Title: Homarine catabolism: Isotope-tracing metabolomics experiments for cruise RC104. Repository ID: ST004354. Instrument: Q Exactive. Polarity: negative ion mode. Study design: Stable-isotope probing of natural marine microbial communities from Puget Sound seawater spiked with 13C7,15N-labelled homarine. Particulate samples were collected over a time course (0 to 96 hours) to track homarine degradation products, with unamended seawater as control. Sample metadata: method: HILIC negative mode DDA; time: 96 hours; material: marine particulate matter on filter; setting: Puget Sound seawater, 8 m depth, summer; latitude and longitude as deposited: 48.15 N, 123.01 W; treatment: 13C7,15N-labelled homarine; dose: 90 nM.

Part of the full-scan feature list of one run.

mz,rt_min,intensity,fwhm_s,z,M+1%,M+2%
174.9401,22.96,3.9e4,42,-,-,-
155.9991,22.96,1.6e4,27,-,-,-
116.0190,22.98,2.3e4,62,-,-,-
211.9115,23.00,5.2e4,6,-,-,-
212.2361,23.00,3.3e4,17,-,-,-
241.9226,23.00,2.4e4,12,-,-,-
172.0699,23.00,1.7e4,26,-,-,-
222.9141,23.00,1.6e4,5,-,-,-
248.9648,23.00,1.4e4,14,-,-,-
92.9660,23.02,2.4e4,27,-,-,-
188.0931,23.02,1.7e4,17,-,-,-
165.0488,23.02,1.6e4,10,-,-,-
170.0461,23.02,1.4e4,17,-,-,-
162.0410,23.04,1.9e4,10,-,-,-
149.0707,23.04,1.6e4,10,-,-,-
148.0617,23.04,1.5e4,27,-,-,-
61.0360,23.06,4.4e4,23,-,-,-
219.0509,23.06,2.9e4,12,-,-,-
183.0667,23.06,2.4e4,28,-,-,-
263.9114,23.06,2.0e4,34,-,-,-
220.9158,23.06,1.9e4,18,-,-,-
258.0993,23.06,1.8e4,10,-,-,-
222.9292,23.08,6.2e4,80,-,-,-
212.0182,23.08,2.7e4,8,-,-,-
165.0658,23.08,2.2e4,30,-,-,-
149.0821,23.08,2.0e4,14,-,-,-
240.0885,23.08,1.7e4,12,-,-,-
176.0649,23.08,1.7e4,20,-,-,-
126.0547,23.08,1.4e4,35,-,-,-
104.0240,23.10,8.0e4,32,-,-,-
126.0660,23.10,1.7e4,17,-,-,-
132.0295,23.10,1.6e4,8,-,-,-
198.0777,23.13,5.0e4,18,-,-,-
144.0191,23.13,2.6e4,21,-,-,-
255.0995,23.13,2.6e4,21,-,-,-
110.0710,23.13,2.2e4,24,-,-,-
147.0188,23.13,1.7e4,16,-,-,-
152.0818,23.13,1.5e4,18,-,-,-
202.0615,23.13,1.5e4,11,-,-,-
199.9377,23.13,1.5e4,14,-,-,-
215.0673,23.13,1.5e4,16,-,-,-
280.9052,23.13,1.4e4,9,-,-,-
215.0927,23.15,1.4e4,13,-,-,-
149.9615,23.17,5.6e4,76,-,-,-
191.9747,23.17,4.7e4,210,-,-,-
61.9980,23.17,3.8e4,16,-,-,-
114.0547,23.17,2.5e4,29,-,-,-
137.0708,23.17,2.2e4,35,-,-,-
92.9585,23.19,1.8e4,12,-,-,-
143.0701,23.19,1.4e4,11,-,-,-
150.9583,23.21,6.3e4,61,-,-,-
207.9523,23.21,3.7e4,55,-,-,-
102.9873,23.21,3.0e4,40,-,-,-
171.1380,23.21,1.6e4,11,-,-,-
124.0265,23.21,1.4e4,7,-,-,-
106.0157,23.23,2.0e4,26,-,-,-
93.0171,23.23,1.6e4,29,-,-,-
264.9426,23.23,1.6e4,12,-,-,-
156.9073,23.23,1.4e4,13,-,-,-
187.9297,23.25,2.4e4,47,-,-,-
229.0837,23.27,2.3e4,13,-,-,-
157.0103,23.27,2.3e4,13,-,-,-
271.9004,23.27,1.8e4,36,-,-,-
316.9012,23.27,1.6e4,11,-,-,-
164.9383,23.29,6.1e4,55,-,-,-
190.9177,23.29,5.1e4,63,-,-,-
208.9491,23.29,4.2e4,40,-,-,-
211.2783,23.29,3.9e4,15,-,-,-
179.0452,23.29,1.7e4,7,-,-,-
174.0299,23.31,2.3e4,15,-,-,-
113.0230,23.33,2.0e4,19,-,-,-
150.0491,23.33,1.9e4,13,-,-,-
107.0111,23.33,1.7e4,7,-,-,-
212.0170,23.37,3.4e4,46,-,-,-
76.9967,23.37,1.7e4,14,-,-,-
129.0908,23.39,2.8e4,50,-,-,-
263.9116,23.39,2.8e4,8,-,-,-
111.0380,23.39,2.1e4,29,-,-,-
139.0330,23.39,1.8e4,9,-,-,-
225.0887,23.39,1.7e4,13,-,-,-
212.1228,23.39,1.7e4,9,-,-,-
61.0362,23.41,4.6e4,12,-,-,-
168.9600,23.41,2.9e4,34,-,-,-
61.0254,23.41,2.4e4,42,-,-,-
238.9481,23.41,2.2e4,10,-,-,-
202.0725,23.43,9.3e4,25,-,-,-
106.0157,23.43,3.0e4,9,-,-,-
210.0777,23.43,3.0e4,27,-,-,-
123.0663,23.43,2.2e4,9,-,-,-
147.0382,23.43,2.1e4,8,-,-,-
211.0829,23.43,1.9e4,4,-,-,-
93.0187,23.43,1.7e4,21,-,-,-
256.0835,23.43,1.6e4,11,-,-,-
212.8741,23.44,4.5e4,15,-,-,-
211.2790,23.44,4.4e4,14,-,-,-
174.0775,23.44,3.8e4,46,-,-,-
212.2360,23.44,2.6e4,17,-,-,-
188.0649,23.44,2.0e4,9,-,-,-
94.9629,23.46,7.4e4,81,-,-,-
212.1309,23.46,3.6e4,40,-,-,-
112.0584,23.46,2.8e4,14,-,-,-
153.0770,23.46,2.1e4,7,-,-,-
132.0303,23.46,2.1e4,15,-,-,-
198.0512,23.46,2.0e4,20,-,-,-
134.0459,23.49,2.9e4,24,-,-,-
157.0108,23.49,2.3e4,10,-,-,-
165.0488,23.49,2.2e4,9,-,-,-
114.9850,23.49,1.9e4,42,-,-,-
90.0181,23.50,2.8e4,10,-,-,-
93.0180,23.50,2.3e4,12,-,-,-
162.0774,23.52,4.0e4,38,-,-,-
164.0648,23.52,3.8e4,43,-,-,-
82.0478,23.52,3.4e4,36,-,-,-
117.0289,23.52,3.0e4,15,-,-,-
215.0928,23.52,2.4e4,18,-,-,-
92.9742,23.52,1.9e4,51,-,-,-
106.0033,23.52,1.8e4,18,-,-,-
134.9599,23.54,4.9e4,22,-,-,-
131.0431,23.57,2.8e4,24,-,-,-
229.0726,23.57,2.2e4,19,-,-,-
204.0769,23.57,2.2e4,6,-,-,-
262.0943,23.57,1.8e4,13,-,-,-
108.0320,23.57,1.8e4,8,-,-,-
221.1039,23.57,1.7e4,10,-,-,-
190.0806,23.59,2.4e4,28,-,-,-
95.9788,23.60,6.5e4,29,-,-,-
192.0517,23.60,3.7e4,8,-,-,-
170.0462,23.60,2.5e4,9,-,-,-
174.9734,23.60,2.4e4,22,-,-,-
162.0492,23.60,1.9e4,12,-,-,-
133.0588,23.62,5.9e4,60,-,-,-
229.0837,23.62,2.7e4,25,-,-,-
236.0783,23.62,2.4e4,15,-,-,-
120.9710,23.64,7.1e4,58,-,-,-
119.0431,23.64,2.6e4,8,-,-,-
124.0265,23.64,2.3e4,15,-,-,-
152.0341,23.64,2.0e4,12,-,-,-
89.9795,23.66,5.1e4,30,-,-,-
280.9051,23.66,4.2e4,18,-,-,-
212.8742,23.66,3.9e4,17,-,-,-
156.9072,23.66,2.2e4,17,-,-,-
186.0663,23.66,1.7e4,8,-,-,-
146.0712,23.68,9.5e4,49,-,-,-
106.0158,23.68,4.6e4,20,-,-,-
137.0708,23.68,3.7e4,26,-,-,-
106.0477,23.68,3.6e4,30,-,-,-
125.0537,23.68,3.0e4,38,-,-,-
142.0497,23.68,2.9e4,28,-,-,-
155.0352,23.68,2.6e4,22,-,-,-
135.0425,23.68,2.5e4,16,-,-,-
145.0243,23.68,2.4e4,13,-,-,-
140.0533,23.68,2.0e4,17,-,-,-
152.0818,23.70,3.0e4,37,-,-,-
256.9106,23.70,2.6e4,11,-,-,-
89.0343,23.70,2.4e4,7,-,-,-
188.9534,23.72,5.9e4,269,-,-,-
238.9480,23.72,4.6e4,16,-,-,-
176.0649,23.72,3.3e4,26,-,-,-
194.0675,23.72,2.6e4,22,-,-,-
83.9927,23.74,6.1e4,38,-,-,-
161.0346,23.74,4.7e4,31,-,-,-
193.0358,23.74,3.4e4,14,-,-,-
163.0695,23.74,3.4e4,18,-,-,-
183.0514,23.74,2.7e4,21,-,-,-
64.0053,23.74,2.7e4,19,-,-,-
94.0114,23.74,2.5e4,20,-,-,-
247.9115,23.75,4.8e4,10,-,-,-
178.0724,23.75,4.7e4,30,-,-,-
215.0567,23.75,3.3e4,24,-,-,-
229.0726,23.75,3.1e4,8,-,-,-
202.0615,23.75,2.7e4,10,-,-,-
196.0356,23.75,2.0e4,12,-,-,-
243.0994,23.77,3.8e4,22,-,-,-
151.0694,23.77,3.5e4,22,-,-,-
93.0188,23.77,3.5e4,19,-,-,-
241.0838,23.77,3.3e4,19,-,-,-
114.0547,23.79,3.9e4,20,-,-,-
96.9760,23.79,3.9e4,57,-,-,-
123.0663,23.79,3.3e4,20,-,-,-
203.0929,23.80,4.3e4,31,-,-,-
181.0609,23.80,3.6e4,23,-,-,-
184.0355,23.80,3.2e4,13,-,-,-
124.0584,23.80,3.1e4,41,-,-,-
237.0624,23.80,2.8e4,16,-,-,-
120.0316,23.80,2.6e4,22,-,-,-
121.0142,23.82,2.5e4,28,-,-,-
184.0619,23.84,4.7e4,41,-,-,-
230.1041,23.84,3.3e4,9,-,-,-
61.0255,23.84,2.6e4,5,-,-,-
106.0158,23.86,6.4e4,10,-,-,-
145.0395,23.86,5.5e4,20,-,-,-
191.0930,23.86,5.3e4,42,-,-,-
195.0879,23.86,5.2e4,16,-,-,-
131.0448,23.86,4.6e4,10,-,-,-
259.9192,23.86,4.4e4,10,-,-,-
156.0555,23.86,4.2e4,41,-,-,-
124.9979,23.86,4.0e4,13,-,-,-
210.0512,23.86,3.7e4,6,-,-,-
124.0265,23.86,3.4e4,12,-,-,-
106.0033,23.86,3.1e4,11,-,-,-
